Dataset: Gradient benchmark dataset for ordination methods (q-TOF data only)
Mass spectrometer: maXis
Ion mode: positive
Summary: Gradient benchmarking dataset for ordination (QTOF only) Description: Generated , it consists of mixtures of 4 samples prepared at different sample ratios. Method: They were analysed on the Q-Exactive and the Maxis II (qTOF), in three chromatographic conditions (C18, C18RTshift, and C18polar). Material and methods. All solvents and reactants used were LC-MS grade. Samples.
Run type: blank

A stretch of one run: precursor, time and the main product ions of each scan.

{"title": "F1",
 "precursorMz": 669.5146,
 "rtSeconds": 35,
 "peak_list": {"82.988": 4, "393.977": 3, "413.971": 4, "415.963": 3, "457.982": 3, "477.997": 9, "518.006": 3, "519.999": 8, "539.998": 23, "541.011": 9, "582.013": 9, "602.029": 42, "603.029": 9, "622.029": 100, "623.028": 23, "624.017": 5, "638.993": 4}}

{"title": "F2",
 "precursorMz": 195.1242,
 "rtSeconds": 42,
 "peak_list": {"84.084": 5, "107.049": 78, "108.053": 10, "109.048": 4, "125.955": 4, "134.990": 5, "135.045": 100, "136.045": 10, "166.946": 8, "171.020": 12}}

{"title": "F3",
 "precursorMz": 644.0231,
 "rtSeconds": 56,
 "peak_list": {"247.932": 6, "331.954": 6, "337.997": 5, "371.959": 6, "393.970": 8, "457.969": 5, "478.009": 5, "518.004": 12, "538.020": 7, "540.008": 8, "557.954": 7, "562.016": 8, "602.025": 100, "603.024": 14, "622.036": 7, "640.009": 5, "641.007": 7, "641.981": 5, "644.015": 53}}

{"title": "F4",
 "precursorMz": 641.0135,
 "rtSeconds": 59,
 "peak_list": {"319.195": 4, "337.208": 6, "339.221": 4, "455.987": 6, "457.996": 5, "517.997": 6, "538.010": 9, "540.012": 9, "562.006": 7, "582.014": 13, "601.959": 12, "602.017": 100, "603.027": 22, "604.024": 4, "619.970": 5, "622.021": 4}}

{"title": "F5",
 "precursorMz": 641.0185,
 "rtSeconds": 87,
 "peak_list": {"123.994": 4, "309.949": 4, "339.217": 12, "341.200": 3, "393.963": 4, "394.964": 4, "455.985": 7, "469.192": 3, "475.997": 4, "477.981": 4, "518.011": 8, "519.012": 5, "519.996": 5, "538.015": 7, "539.992": 8, "542.014": 5, "562.007": 9, "582.013": 17, "602.021": 100, "603.028": 15, "617.971": 6, "622.017": 3}}

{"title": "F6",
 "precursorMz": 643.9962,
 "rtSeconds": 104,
 "peak_list": {"152.999": 5, "321.202": 8, "339.192": 7, "339.222": 8, "455.991": 15, "518.002": 7, "519.997": 7, "539.982": 6, "540.018": 7, "542.018": 6, "562.000": 6, "582.014": 12, "583.010": 5, "602.023": 100, "603.016": 19, "623.045": 5, "637.985": 6, "639.975": 6, "642.023": 5}}

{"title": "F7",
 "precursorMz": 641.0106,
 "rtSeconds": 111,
 "peak_list": {"93.986": 4, "248.984": 3, "289.977": 5, "308.953": 4, "309.939": 3, "337.205": 5, "373.963": 5, "413.984": 4, "455.986": 4, "457.954": 3, "476.001": 5, "477.997": 5, "518.006": 10, "538.015": 6, "540.011": 4, "562.021": 5, "582.018": 14, "601.938": 4, "602.024": 100, "603.026": 11, "617.972": 6, "619.990": 9, "622.028": 3, "637.971": 7, "641.008": 7}}

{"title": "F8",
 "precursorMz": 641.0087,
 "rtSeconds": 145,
 "peak_list": {"321.215": 4, "322.221": 4, "332.997": 4, "337.200": 4, "339.221": 7, "340.187": 4, "373.970": 4, "393.965": 6, "395.967": 4, "415.976": 4, "455.987": 9, "518.005": 18, "540.007": 6, "562.013": 8, "582.024": 18, "583.018": 6, "597.953": 5, "602.023": 100, "603.025": 16, "604.030": 4, "619.973": 6, "637.979": 10, "641.006": 4}}

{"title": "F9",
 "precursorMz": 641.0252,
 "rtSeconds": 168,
 "peak_list": {"268.981": 5, "270.084": 6, "337.203": 6, "370.959": 5, "455.980": 6, "457.991": 6, "518.001": 22, "537.997": 5, "540.007": 11, "542.013": 7, "562.016": 10, "582.027": 15, "602.024": 100, "603.025": 22, "604.024": 6, "617.970": 6, "619.973": 8, "620.959": 6}}

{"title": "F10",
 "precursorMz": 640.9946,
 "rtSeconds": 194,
 "peak_list": {"310.992": 6, "339.217": 12, "393.984": 6, "398.967": 6, "435.990": 8, "455.986": 11, "517.999": 21, "519.001": 5, "538.016": 10, "540.006": 7, "542.011": 9, "562.005": 9, "582.018": 23, "600.965": 6, "601.927": 7, "602.024": 100, "603.025": 22, "619.963": 11, "637.961": 13}}

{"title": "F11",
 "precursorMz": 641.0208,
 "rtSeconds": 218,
 "peak_list": {"119.049": 5, "139.072": 5, "248.984": 9, "254.920": 5, "284.764": 5, "311.004": 7, "339.220": 13, "353.944": 5, "371.976": 6, "393.972": 5, "435.977": 6, "518.010": 5, "538.005": 10, "561.998": 5, "582.014": 15, "583.026": 8, "599.990": 5, "601.954": 8, "602.021": 100, "603.012": 8, "617.959": 6, "619.965": 10, "622.033": 6, "637.990": 6}}

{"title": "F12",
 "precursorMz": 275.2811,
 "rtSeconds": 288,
 "peak_list": {"88.077": 34, "102.091": 26, "106.087": 37, "128.921": 5, "143.008": 5, "165.900": 5, "201.922": 5, "204.941": 6, "212.241": 9, "213.921": 5, "230.248": 43, "231.254": 6, "256.263": 100, "257.269": 25}}

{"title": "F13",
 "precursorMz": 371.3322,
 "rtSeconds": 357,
 "peak_list": {"97.067": 5, "109.099": 5, "138.988": 6, "167.997": 7, "211.203": 4, "212.914": 6, "229.917": 5, "243.932": 5, "247.930": 8, "268.264": 100, "269.268": 17, "291.921": 5, "313.953": 8, "331.957": 4, "355.948": 4}}

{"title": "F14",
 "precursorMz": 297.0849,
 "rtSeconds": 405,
 "peak_list": {"93.075": 6, "151.044": 5, "192.979": 8, "207.006": 7, "207.033": 10, "220.880": 6, "223.031": 6, "225.043": 47, "226.043": 13, "227.016": 7, "227.046": 5, "229.004": 6, "229.075": 6, "248.993": 15, "249.988": 6, "265.022": 26, "266.999": 56, "267.999": 22, "268.998": 9, "275.034": 5, "281.046": 10, "282.053": 8, "283.029": 100, "284.027": 31, "285.019": 12}}

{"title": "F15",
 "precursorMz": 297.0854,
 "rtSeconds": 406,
 "peak_list": {"191.002": 3, "207.026": 2, "209.016": 4, "223.029": 4, "225.043": 55, "226.042": 19, "227.021": 12, "228.041": 3, "228.997": 5, "229.019": 3, "248.987": 20, "249.990": 8, "250.996": 3, "265.023": 29, "266.022": 14, "267.000": 80, "267.999": 33, "268.999": 12, "281.051": 34, "282.047": 9, "282.973": 3, "283.030": 100, "283.993": 3, "284.031": 34, "285.030": 18, "286.022": 4, "287.004": 5, "295.154": 4}}

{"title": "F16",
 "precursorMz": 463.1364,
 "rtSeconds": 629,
 "peak_list": {"149.043": 3, "167.055": 9, "168.058": 3, "184.951": 6, "207.033": 18, "223.062": 47, "224.062": 13, "225.042": 100, "226.041": 18, "227.038": 10, "267.001": 8, "281.050": 26, "282.051": 6, "283.032": 12, "285.008": 21, "286.002": 3, "287.011": 3, "297.093": 2, "299.062": 91, "300.063": 33, "301.059": 13, "355.071": 8, "356.069": 4}}

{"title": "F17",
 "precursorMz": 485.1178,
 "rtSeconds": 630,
 "peak_list": {"210.012": 1, "223.063": 3, "224.057": 2, "225.047": 10, "226.046": 4, "227.039": 8, "227.068": 2, "281.050": 2, "284.045": 2, "285.012": 2, "299.064": 5, "300.071": 2, "301.057": 7, "302.061": 3, "303.059": 2, "304.053": 1, "313.200": 2, "331.218": 1, "347.806": 2, "357.065": 2, "485.111": 100}}

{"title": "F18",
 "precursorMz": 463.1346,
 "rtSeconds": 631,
 "peak_list": {"149.044": 5, "167.056": 5, "184.954": 2, "207.032": 15, "208.032": 5, "223.063": 45, "224.065": 9, "225.043": 97, "226.043": 18, "227.033": 8, "265.018": 2, "266.999": 6, "281.052": 28, "282.051": 5, "283.030": 9, "284.033": 3, "285.010": 14, "286.011": 3, "297.080": 2, "299.062": 100, "300.062": 26, "301.058": 13, "355.071": 7, "356.071": 4}}

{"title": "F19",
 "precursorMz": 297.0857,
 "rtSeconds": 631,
 "peak_list": {"149.013": 8, "197.890": 6, "207.031": 11, "225.044": 40, "227.022": 15, "229.004": 10, "239.021": 7, "248.986": 13, "250.984": 11, "256.267": 13, "265.021": 32, "266.008": 5, "267.000": 100, "268.001": 20, "269.005": 18, "281.051": 28, "282.048": 6, "283.030": 95, "284.028": 22, "285.023": 16}}

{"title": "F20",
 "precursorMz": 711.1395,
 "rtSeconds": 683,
 "peak_list": {"184.079": 4, "224.060": 5, "345.972": 6, "711.129": 100}}

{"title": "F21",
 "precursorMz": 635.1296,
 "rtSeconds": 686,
 "peak_list": {"123.079": 6, "184.082": 5, "357.069": 7, "358.067": 8, "633.156": 6, "635.129": 100}}

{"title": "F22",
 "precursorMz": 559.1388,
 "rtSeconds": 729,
 "peak_list": {"168.009": 1, "184.073": 1, "207.031": 1, "209.031": 1, "223.063": 4, "224.065": 3, "225.045": 6, "226.041": 3, "227.041": 2, "228.038": 1, "245.026": 1, "268.993": 3, "283.051": 1, "285.010": 3, "286.009": 2, "287.007": 3, "288.016": 1, "299.059": 3, "300.061": 3, "301.062": 5, "302.069": 2, "355.065": 2, "356.060": 2, "357.066": 7, "358.070": 1, "359.064": 2, "360.079": 1, "559.131": 100}}

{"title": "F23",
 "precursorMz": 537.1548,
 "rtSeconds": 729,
 "peak_list": {"149.046": 7, "167.055": 7, "207.033": 9, "223.064": 68, "224.064": 13, "225.042": 84, "226.046": 15, "227.043": 8, "266.997": 26, "267.999": 8, "268.982": 5, "281.049": 12, "282.049": 6, "283.027": 4, "285.010": 100, "286.012": 18, "287.006": 11, "299.062": 72, "300.060": 16, "301.058": 11, "303.023": 8, "355.069": 88, "356.070": 30, "357.067": 13, "358.070": 5, "359.027": 4, "371.099": 8, "373.088": 6}}

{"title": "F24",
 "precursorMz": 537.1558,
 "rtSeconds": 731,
 "peak_list": {"149.045": 4, "167.056": 8, "207.031": 9, "223.064": 59, "224.063": 12, "225.043": 73, "226.043": 16, "227.035": 9, "266.997": 26, "267.997": 6, "268.981": 6, "281.050": 16, "282.050": 4, "283.032": 7, "285.009": 100, "286.008": 28, "287.009": 11, "299.061": 81, "300.059": 21, "301.060": 8, "303.019": 8, "355.069": 91, "356.070": 26, "357.068": 12, "359.033": 5, "371.100": 12, "372.102": 4, "373.082": 7}}

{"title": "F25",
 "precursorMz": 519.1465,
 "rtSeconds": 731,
 "peak_list": {"147.065": 3, "149.045": 15, "167.055": 48, "168.056": 5, "221.082": 6, "225.043": 9, "226.040": 3, "227.038": 3, "239.093": 18, "241.094": 3, "265.022": 5, "267.004": 4, "281.052": 20, "282.055": 4, "283.023": 9, "283.051": 4, "285.026": 5, "299.061": 100, "300.063": 25, "301.062": 9, "302.058": 3, "322.072": 3, "326.967": 5, "344.975": 20, "345.973": 6, "346.982": 6, "359.026": 5, "415.033": 4}}

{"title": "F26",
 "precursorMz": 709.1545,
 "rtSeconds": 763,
 "peak_list": {"134.982": 10, "184.071": 13, "223.060": 7, "225.058": 6, "227.039": 6, "357.066": 6, "361.008": 5, "481.247": 6, "575.500": 11, "597.493": 16, "709.146": 100}}

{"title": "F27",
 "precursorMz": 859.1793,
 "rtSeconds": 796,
 "peak_list": {"203.054": 4, "283.018": 100, "284.017": 9, "285.023": 5, "415.228": 4, "575.503": 12, "576.507": 5, "597.483": 5, "603.529": 5, "857.519": 11, "859.176": 34}}

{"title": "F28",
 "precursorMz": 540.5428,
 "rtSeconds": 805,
 "peak_list": {"81.073": 4, "102.092": 5, "109.094": 4, "152.994": 4, "161.836": 4, "256.226": 10, "256.264": 16, "257.272": 8, "274.273": 4, "282.280": 14, "283.262": 76, "284.293": 100, "285.295": 23, "286.308": 4, "302.311": 3, "311.293": 17, "312.305": 7}}

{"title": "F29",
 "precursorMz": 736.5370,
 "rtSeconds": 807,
 "peak_list": {"107.970": 4, "184.073": 44, "185.079": 5, "269.131": 4, "274.285": 4, "320.271": 6, "736.535": 100}}

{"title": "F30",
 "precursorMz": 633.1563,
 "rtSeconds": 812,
 "peak_list": {"187.113": 2, "223.069": 4, "225.055": 8, "226.041": 6, "227.019": 2, "227.044": 4, "235.128": 2, "285.013": 2, "286.012": 4, "287.008": 9, "299.069": 4, "300.062": 5, "301.058": 4, "355.071": 6, "356.078": 5, "357.066": 8, "358.068": 6, "359.049": 3, "432.096": 2, "633.151": 100}}

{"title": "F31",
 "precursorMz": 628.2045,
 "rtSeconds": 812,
 "peak_list": {"207.031": 5, "223.064": 55, "224.068": 14, "225.042": 34, "227.042": 9, "267.000": 13, "281.050": 15, "282.052": 5, "285.011": 60, "286.009": 14, "287.012": 7, "297.083": 7, "299.062": 56, "300.059": 16, "301.061": 6, "303.016": 5, "304.019": 6, "341.021": 10, "355.068": 100, "356.070": 45, "357.065": 16, "358.064": 6, "359.029": 32, "360.027": 14, "371.101": 14, "372.097": 6, "373.089": 8, "429.081": 8}}

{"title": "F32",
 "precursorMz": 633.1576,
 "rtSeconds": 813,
 "peak_list": {"223.064": 4, "224.064": 3, "225.045": 4, "226.043": 2, "227.040": 2, "266.997": 1, "268.999": 1, "283.046": 1, "285.010": 3, "286.011": 3, "287.007": 4, "288.010": 1, "299.063": 3, "300.061": 3, "301.062": 4, "302.062": 2, "355.070": 5, "356.071": 3, "357.067": 9, "358.066": 5, "359.026": 1, "359.070": 1, "360.031": 1, "361.025": 4, "362.029": 1, "373.101": 1, "375.099": 1, "633.149": 100}}

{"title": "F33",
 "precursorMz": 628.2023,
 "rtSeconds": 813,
 "peak_list": {"149.045": 6, "167.054": 9, "207.032": 5, "223.063": 65, "224.063": 13, "225.043": 43, "226.045": 7, "266.998": 15, "281.052": 10, "282.051": 4, "285.009": 55, "286.008": 12, "287.007": 8, "297.080": 5, "299.061": 60, "300.062": 16, "301.058": 11, "341.018": 7, "355.069": 100, "356.068": 37, "357.066": 16, "359.028": 31, "360.029": 9, "361.026": 4, "371.101": 17, "372.101": 6, "373.086": 7, "429.089": 5}}

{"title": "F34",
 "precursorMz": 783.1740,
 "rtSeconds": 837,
 "peak_list": {"124.999": 4, "146.985": 2, "184.073": 100, "185.078": 3, "223.060": 2, "299.061": 2, "599.502": 2, "783.167": 39}}

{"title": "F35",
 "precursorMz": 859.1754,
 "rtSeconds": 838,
 "peak_list": {"184.077": 4, "225.043": 5, "283.020": 4, "356.082": 4, "415.039": 3, "416.041": 3, "418.042": 3, "463.224": 3, "841.144": 4, "859.164": 100}}

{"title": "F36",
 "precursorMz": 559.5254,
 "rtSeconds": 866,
 "peak_list": {"137.059": 6, "311.308": 7, "559.519": 100}}

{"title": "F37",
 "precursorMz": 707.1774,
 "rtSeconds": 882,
 "peak_list": {"134.984": 7, "184.074": 14, "224.061": 5, "225.058": 6, "227.040": 6, "237.107": 5, "281.054": 3, "282.051": 4, "285.004": 5, "287.011": 4, "299.067": 7, "301.059": 8, "355.072": 12, "356.033": 3, "356.072": 17, "357.065": 8, "359.064": 3, "360.025": 4, "361.022": 5, "373.087": 4, "496.261": 4, "551.325": 9, "575.505": 5, "597.476": 7, "598.488": 6, "607.392": 6, "705.461": 4, "707.167": 100}}

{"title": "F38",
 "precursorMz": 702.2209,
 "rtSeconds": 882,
 "peak_list": {"167.058": 7, "184.071": 17, "223.062": 56, "225.043": 37, "226.040": 6, "239.094": 7, "266.998": 9, "281.049": 18, "282.050": 7, "285.008": 52, "286.011": 9, "287.008": 6, "297.084": 10, "299.061": 57, "300.067": 17, "301.057": 9, "341.021": 17, "343.012": 6, "355.069": 100, "356.073": 34, "357.073": 15, "359.029": 62, "360.028": 16, "361.032": 8, "371.100": 27, "373.079": 6, "429.092": 18, "430.094": 8}}

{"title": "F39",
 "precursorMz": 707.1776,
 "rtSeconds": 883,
 "peak_list": {"167.052": 1, "223.064": 5, "224.064": 1, "225.046": 3, "226.041": 1, "227.043": 1, "285.008": 3, "286.009": 2, "287.004": 3, "299.062": 4, "300.062": 3, "301.063": 4, "341.018": 1, "343.013": 2, "355.067": 6, "356.070": 6, "357.067": 11, "358.066": 3, "359.030": 3, "360.029": 2, "361.024": 4, "362.032": 2, "371.100": 1, "373.094": 1, "375.081": 1, "430.087": 1, "431.088": 2, "707.169": 100}}

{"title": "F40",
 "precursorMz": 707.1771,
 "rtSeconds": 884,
 "peak_list": {"167.057": 1, "223.063": 5, "224.064": 2, "225.058": 3, "227.041": 1, "281.048": 1, "285.008": 3, "286.009": 2, "287.006": 3, "299.061": 4, "300.060": 3, "301.059": 4, "343.016": 1, "355.068": 6, "356.069": 5, "357.068": 8, "358.068": 3, "359.028": 3, "359.067": 1, "360.029": 2, "361.025": 4, "362.027": 2, "372.100": 1, "373.095": 1, "430.089": 1, "431.087": 2, "432.088": 1, "707.168": 100}}

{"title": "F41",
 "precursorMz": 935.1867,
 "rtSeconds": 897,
 "peak_list": {"90.978": 5, "115.078": 5, "156.154": 5, "239.085": 5, "263.259": 5, "284.828": 5, "305.969": 5, "337.271": 7, "599.510": 20, "600.491": 7, "879.741": 8, "880.753": 8, "931.227": 8, "932.225": 5, "933.183": 79, "935.184": 100}}

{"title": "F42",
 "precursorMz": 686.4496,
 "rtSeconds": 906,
 "peak_list": {"169.029": 39, "175.147": 27, "403.281": 100, "573.479": 64, "574.485": 25, "575.501": 80}}

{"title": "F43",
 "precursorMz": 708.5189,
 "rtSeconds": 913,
 "peak_list": {"134.984": 7, "175.144": 3, "184.073": 3, "263.241": 2, "439.206": 20, "440.206": 4, "495.184": 3, "495.265": 100, "496.270": 26, "497.274": 3, "498.281": 3, "551.330": 99, "552.332": 33, "553.333": 12, "554.348": 3, "575.508": 5, "577.504": 3, "597.483": 13, "598.488": 4, "599.505": 3, "607.392": 94, "608.397": 35, "609.378": 4, "663.387": 5, "663.454": 66, "664.455": 28, "665.464": 5, "687.470": 2}}

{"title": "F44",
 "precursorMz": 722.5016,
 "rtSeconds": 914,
 "peak_list": {"439.203": 8, "495.266": 33, "496.268": 12, "551.328": 44, "552.329": 11, "553.334": 2, "595.475": 2, "607.392": 24, "608.394": 12, "609.402": 2, "663.457": 14, "664.454": 7, "685.435": 100, "686.446": 2}}

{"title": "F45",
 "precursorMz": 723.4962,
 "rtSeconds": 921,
 "peak_list": {"439.202": 5, "495.265": 24, "496.267": 8, "551.328": 25, "552.331": 7, "607.391": 16, "608.394": 6, "663.453": 8, "664.454": 4, "685.435": 100, "686.437": 22}}

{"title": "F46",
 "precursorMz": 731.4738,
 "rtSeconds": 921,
 "peak_list": {"134.982": 7, "135.114": 3, "184.075": 3, "453.232": 3, "591.353": 4, "597.484": 7, "598.484": 5, "619.464": 7, "620.475": 4, "621.489": 3, "647.422": 15, "648.399": 3, "648.436": 3, "662.452": 3, "664.315": 2, "686.439": 29, "687.360": 3, "687.441": 100, "688.441": 28, "689.453": 4, "691.420": 4, "691.919": 4, "704.348": 4, "705.432": 2, "720.382": 3, "721.383": 3, "729.433": 3, "731.464": 5}}

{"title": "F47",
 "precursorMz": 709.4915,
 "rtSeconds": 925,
 "peak_list": {"169.027": 2, "173.130": 2, "261.224": 2, "383.148": 4, "439.199": 22, "440.203": 5, "495.267": 97, "496.268": 33, "497.271": 6, "541.470": 2, "551.327": 100, "552.334": 37, "553.331": 6, "597.489": 14, "598.486": 6, "607.391": 68, "608.393": 40, "609.397": 8, "610.394": 2, "663.450": 43, "664.457": 22, "665.459": 6, "687.483": 3}}

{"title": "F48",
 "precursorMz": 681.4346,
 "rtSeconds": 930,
 "peak_list": {"383.146": 7, "439.202": 20, "440.208": 5, "457.171": 9, "481.218": 15, "482.223": 12, "495.183": 6, "495.265": 100, "496.262": 38, "497.273": 5, "513.242": 33, "514.247": 9, "537.270": 17, "538.281": 5, "551.263": 5, "551.326": 61, "552.327": 31, "553.343": 8, "569.300": 20, "570.294": 7, "591.352": 6, "594.338": 6, "607.388": 41, "608.386": 19, "625.372": 18, "626.369": 6, "663.455": 29, "664.463": 15}}

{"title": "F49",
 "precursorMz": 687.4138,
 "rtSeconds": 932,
 "peak_list": {"685.434": 100}}

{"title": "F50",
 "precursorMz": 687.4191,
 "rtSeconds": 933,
 "peak_list": {"685.435": 100}}

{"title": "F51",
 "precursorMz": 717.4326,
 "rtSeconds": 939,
 "peak_list": {"107.087": 3, "228.146": 8, "309.127": 3, "346.231": 3, "361.245": 3, "402.291": 22, "403.283": 5, "416.306": 13, "417.307": 4, "481.250": 9, "497.278": 25, "498.274": 6, "514.246": 9, "571.305": 3, "613.348": 5, "631.355": 3, "655.399": 6, "669.401": 92, "670.407": 51, "671.416": 8, "687.420": 14, "688.415": 8, "702.400": 100, "703.404": 42, "704.398": 16, "705.416": 4, "715.544": 3, "717.428": 22}}
